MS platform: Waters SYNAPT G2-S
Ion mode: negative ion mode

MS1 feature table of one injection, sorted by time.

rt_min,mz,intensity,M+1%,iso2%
6.67,381.185,4.8e2,-,-
6.67,273.170,4.1e2,-,-
6.67,720.998,3.3e2,-,-
6.67,427.235,3.1e2,-,-
6.69,227.129,2.0e3,10,-
6.69,509.238,1.2e3,-,-
6.69,267.159,1.0e3,-,-
6.69,536.253,7.0e2,24,-
6.69,291.000,6.2e2,-,-
6.69,246.114,5.7e2,-,-
6.69,467.229,5.4e2,-,-
6.69,301.039,3.5e2,-,-
6.69,393.157,2.9e2,-,-
6.71,212.129,4.5e3,-,-
6.71,385.186,3.3e3,-,-
6.71,242.176,1.6e3,-,-
6.71,503.190,1.4e3,-,-
6.71,330.138,9.4e2,-,-
6.71,339.056,4.3e2,-,-
6.71,255.144,4.0e2,-,-
6.71,241.144,3.0e2,-,-
6.71,460.240,2.7e2,-,-
6.71,389.181,2.3e2,-,-
6.72,197.154,3.1e3,-,-
6.72,265.144,2.3e3,-,-
6.72,429.212,1.5e3,-,-
6.72,464.185,1.4e3,-,-
6.72,257.175,7.3e2,-,-
6.72,323.023,4.1e2,-,-
6.72,357.151,3.9e2,-,-
6.72,299.187,3.1e2,-,-
6.72,323.042,3.0e2,-,-
6.72,191.019,2.8e2,-,-
6.72,285.170,2.5e2,-,-
6.74,425.181,1.6e3,-,-
6.74,288.091,1.0e3,-,-
6.74,370.984,7.4e2,-,-
6.74,294.170,5.7e2,-,-
6.74,247.010,5.5e2,-,-
6.74,333.154,5.5e2,-,-
6.74,527.048,5.4e2,-,-
6.74,411.075,4.0e2,-,-
6.74,497.240,3.7e2,-,-
6.74,180.912,3.4e2,-,-
6.76,393.029,1.0e3,-,-
6.76,539.251,7.8e2,-,-
6.76,378.011,7.3e2,-,-
6.76,296.151,6.3e2,-,-
6.76,383.045,6.2e2,-,-
6.76,243.033,5.2e2,-,-
6.76,341.197,2.8e2,-,-
6.78,363.218,4.0e3,-,-
6.78,268.156,2.5e3,-,-
6.78,403.233,1.9e3,-,-
6.78,281.139,1.6e3,29,-
6.78,288.127,1.6e3,17,-
6.78,345.156,1.3e3,-,-
6.78,362.070,8.0e2,-,-
6.78,313.068,6.3e2,-,-
6.78,239.129,5.8e2,-,-
6.78,362.147,4.9e2,-,-
6.78,319.030,4.9e2,-,-
6.78,248.128,4.7e2,-,-
6.78,327.182,2.6e2,-,-
6.78,267.090,2.5e2,-,-
6.80,381.192,1.1e3,-,-
6.80,421.162,7.3e2,24,-
6.80,270.171,7.2e2,-,-
6.80,361.154,6.5e2,-,-
6.80,621.326,5.7e2,-,-
6.80,247.100,4.8e2,-,-
6.80,306.139,3.8e2,-,-
6.80,371.208,3.4e2,-,-
6.80,368.053,3.3e2,-,-
6.80,559.112,3.2e2,-,-
6.80,412.181,2.7e2,-,-
6.82,255.160,3.2e3,-,-
6.82,215.128,4.9e2,-,-
6.82,499.217,3.8e2,-,-
6.82,334.011,3.0e2,-,-
6.82,251.128,2.6e2,-,-
6.82,236.129,2.4e2,-,-
6.84,330.138,1.8e3,-,-
6.84,162.023,1.3e3,-,-
6.84,454.154,8.2e2,-,-
6.84,284.125,6.0e2,-,-
6.84,317.034,5.4e2,-,-
6.84,296.187,4.2e2,-,-
6.84,312.182,2.9e2,-,-
6.84,351.217,2.8e2,-,-
6.86,439.198,3.4e3,-,-
6.86,294.111,1.6e3,-,-
6.86,385.087,1.4e3,-,-
6.86,417.215,1.1e3,-,-
6.86,415.097,9.4e2,-,-
6.86,213.022,8.8e2,-,-
6.86,391.176,7.2e2,-,-
6.86,399.202,6.6e2,-,-
6.86,314.052,5.7e2,-,-
6.86,465.213,4.5e2,-,-
